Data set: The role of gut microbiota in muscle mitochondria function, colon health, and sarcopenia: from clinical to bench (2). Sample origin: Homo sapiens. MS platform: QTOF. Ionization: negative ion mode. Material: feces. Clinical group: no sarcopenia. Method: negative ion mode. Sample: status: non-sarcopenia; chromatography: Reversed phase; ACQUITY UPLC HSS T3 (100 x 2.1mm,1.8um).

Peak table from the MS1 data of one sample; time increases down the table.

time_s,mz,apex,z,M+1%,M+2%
67,300.119,4.3e2,-,-,-
67,302.135,3.7e2,-,-,-
67,462.147,3.6e2,-,-,-
67,125.036,3.5e2,-,-,-
67,270.959,3.2e2,-,-,-
67,258.958,3.0e2,-,-,-
68,170.045,1.2e3,-,-,-
68,272.078,5.8e2,-,-,-
68,202.072,5.7e2,-,-,-
68,287.076,4.6e2,-,-,-
68,113.036,3.8e2,-,-,-
68,248.023,1.6e3,-,-,-
68,247.039,1.4e3,-,-,-
68,142.052,7.7e2,-,-,-
68,231.134,6.9e2,-,-,-
68,355.098,4.7e2,-,-,-
68,203.055,3.5e2,-,-,-
69,281.036,5.3e2,-,-,-
69,155.045,4.9e2,-,-,-
69,88.989,4.6e2,-,-,-
69,169.018,1.3e3,-,-,-
69,239.023,9.0e2,-,-,-
69,437.098,6.2e2,-,-,-
69,178.037,4.4e2,-,-,-
69,274.100,3.7e2,-,-,-
69,1036.991,2.4e2,-,-,-
70,200.056,8.7e2,-,-,-
70,201.088,3.2e2,-,-,-
70,260.023,5.8e2,-,-,-
70,163.061,3.1e2,-,-,-
71,259.129,9.9e2,-,-,-
71,161.045,7.0e2,-,-,-
71,173.082,4.6e2,-,-,-
71,314.087,3.8e2,-,-,-
71,131.035,1.3e3,-,-,-
71,285.108,6.4e2,-,-,-
71,341.098,2.7e2,-,-,-
71,222.088,2.7e2,-,-,-
71,130.944,2.6e2,-,-,-
72,184.062,1.6e3,-,-,-
